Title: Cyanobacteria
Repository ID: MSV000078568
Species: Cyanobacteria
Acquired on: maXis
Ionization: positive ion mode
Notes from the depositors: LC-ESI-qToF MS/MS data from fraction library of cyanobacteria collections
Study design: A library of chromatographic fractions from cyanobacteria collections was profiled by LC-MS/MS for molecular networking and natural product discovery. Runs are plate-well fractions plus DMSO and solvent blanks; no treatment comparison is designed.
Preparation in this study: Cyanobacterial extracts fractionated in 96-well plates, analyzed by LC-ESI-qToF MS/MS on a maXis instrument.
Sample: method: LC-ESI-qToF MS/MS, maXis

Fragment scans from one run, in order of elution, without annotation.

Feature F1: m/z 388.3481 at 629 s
very strong (over 50%): 105.0683
strong (20 to 50%): 103.0541 122.0940 129.9946 149.0260 152.1081 182.8866 184.8866 252.8741 318.1764 345.1982 385.2877 386.2098 386.2585 386.3546
medium (5 to 20%): 273.0278 285.3017 371.2206 385.1388 385.2404

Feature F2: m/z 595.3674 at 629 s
very strong (over 50%): 158.9663 226.9496 287.1605 388.8569 513.2310 525.2944 526.2905 593.3154
strong (20 to 50%): 139.0778 144.0579 161.0358 184.8839 253.8700 269.9974 340.3451 346.3196 346.8050 437.7793 456.8451 529.3036 593.3541 593.5140

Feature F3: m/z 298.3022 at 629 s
very strong (over 50%): 117.9662 165.0104 184.8854 244.8657 252.8660 253.7973 280.0546 296.2951

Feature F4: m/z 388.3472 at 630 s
very strong (over 50%): 105.0669 122.0949 177.1148 252.8774 317.9115 320.8780 385.2454
strong (20 to 50%): 103.0500 121.0975 182.8838 184.8892 237.1379 327.8594 371.2142 385.6973 386.2270 386.2975 386.3621

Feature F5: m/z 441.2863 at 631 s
very strong (over 50%): 162.1463 176.0130 182.8756 253.1506 288.9302 315.1547 393.3888 398.3468 403.3040 423.3653 438.2366 438.3078 439.3285
strong (20 to 50%): 123.1121 231.1018 305.1510 395.3295 439.4795

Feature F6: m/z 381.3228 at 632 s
very strong (over 50%): 106.9514 158.9600 224.0281 226.9481 242.9190 243.9425 244.8374 245.1015 264.8900 297.0212 304.2234 313.1791 338.1963 340.3520
strong (20 to 50%): 379.2076

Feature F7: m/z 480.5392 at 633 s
very strong (over 50%): 441.2952
strong (20 to 50%): 226.9492 368.9141
medium (5 to 20%): 242.2834 254.1421 265.0792 283.1664 286.2292 309.9987 383.1322 419.4703 438.2650 439.2977 442.2939 444.7725 446.7980 464.5250 477.4708 478.2964 478.4299 478.5439 478.7706

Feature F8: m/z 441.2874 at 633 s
very strong (over 50%): 441.2936
medium (5 to 20%): 109.0984 139.1523 236.1146 237.9839 275.1191 299.1579 351.1801 362.3421 369.1359 389.2104 396.3699 397.3572 399.2063 401.3347 403.2949 422.4391 423.2413 438.2650 438.4998 439.2485 439.3156

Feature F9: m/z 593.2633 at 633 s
very strong (over 50%): 593.2719
strong (20 to 50%): 184.8879 503.2424 504.2438 549.2787 550.2842
medium (5 to 20%): 145.0456 239.1367 252.8762 273.1287 403.1870 421.2381 452.2233 462.2349 492.2148 509.2597 525.2874 565.2917 589.4119 589.4474 590.4209 591.3110

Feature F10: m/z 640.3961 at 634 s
very strong (over 50%): 149.1299 169.1958 226.9482 233.1724 237.1035 244.0992 255.2316 272.9708 273.1583 283.2622 441.2869 442.1152 478.4865 515.3415 573.8405 622.3761 637.3762 637.3919 638.6818
strong (20 to 50%): 320.2804 500.9084 569.3138

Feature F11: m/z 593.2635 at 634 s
very strong (over 50%): 503.2389 593.2706
strong (20 to 50%): 504.2443
medium (5 to 20%): 256.2720 420.2210 449.2629 456.8323 474.1893 478.2026 488.2130 505.2288 518.7983 519.4241 522.2782 525.2739 528.8748 549.2928 550.2949 565.2755 566.2762 589.4252 590.4100

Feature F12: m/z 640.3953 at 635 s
very strong (over 50%): 640.4042
strong (20 to 50%): 129.9847 243.9339 244.1609 252.8740 255.2311 265.9654 271.1351 283.2625 301.2126 336.9185 339.0408 413.2476 431.9328 459.2902 467.3187 476.5110 488.3405 506.3926 570.3127 621.3723 638.3867
